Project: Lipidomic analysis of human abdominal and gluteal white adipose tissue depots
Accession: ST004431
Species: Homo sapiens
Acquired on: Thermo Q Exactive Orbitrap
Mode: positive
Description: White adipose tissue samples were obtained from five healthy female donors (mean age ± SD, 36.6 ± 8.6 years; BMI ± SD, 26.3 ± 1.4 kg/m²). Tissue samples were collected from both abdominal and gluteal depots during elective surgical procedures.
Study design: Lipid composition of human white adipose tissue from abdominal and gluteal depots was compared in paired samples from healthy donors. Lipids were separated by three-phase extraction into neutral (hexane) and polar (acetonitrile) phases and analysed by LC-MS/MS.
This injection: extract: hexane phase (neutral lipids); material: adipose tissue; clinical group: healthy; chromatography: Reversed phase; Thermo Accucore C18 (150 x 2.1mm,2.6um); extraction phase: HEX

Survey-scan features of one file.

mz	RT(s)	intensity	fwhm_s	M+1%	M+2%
796.7406	1327	6.6e5	58	-	-
589.5205	1327	6.6e5	18	-	-
795.7283	1327	5.7e5	18	-	-
563.5410	1330	1.5e6	21	43	-
959.8056	1330	1.1e6	21	68	-
898.8235	1330	6.8e5	16	-	-
596.4386	1330	4.6e5	249	-	-
394.3538	1330	3.8e5	52	-	-
843.7815	1330	3.0e5	13	-	-
309.2070	1330	2.3e5	29	-	-
897.7297	1332	1.3e6	13	-	-
813.7327	1332	1.2e6	13	57	-
535.5099	1332	1.1e6	21	-	-
791.7511	1332	9.7e5	13	-	-
968.8660	1332	9.5e5	16	60	-
872.8097	1332	9.3e5	29	-	-
509.4942	1332	8.5e5	13	-	-
610.5423	1332	6.0e5	653	-	-
818.7268	1332	5.1e5	42	-	-
584.5261	1332	3.9e5	42	-	-
489.3992	1332	2.4e5	29	-	-
636.5577	1332	2.4e5	24	-	-
610.1858	1332	2.4e5	21	-	-
399.2518	1332	2.2e5	26	-	-
565.5207	1335	1.5e6	31	42	-
953.8369	1335	9.5e5	16	-	-
841.7297	1335	7.2e5	16	72	-
819.7290	1335	4.6e5	55	-	-
793.7104	1335	3.8e5	26	-	-
283.1912	1335	3.7e5	29	-	-
430.9153	1335	2.5e5	24	-	-
291.2538	1335	2.4e5	18	-	-
885.7301	1337	1.3e6	16	55	-
937.7458	1337	9.0e5	24	-	-
537.5251	1337	7.6e5	18	-	-
924.8417	1337	5.0e5	10	-	-
329.0060	1337	4.8e5	29	-	-
474.3076	1337	4.7e5	39	-	-
464.3598	1337	3.5e5	37	-	-
383.2055	1337	2.5e5	10	-	-
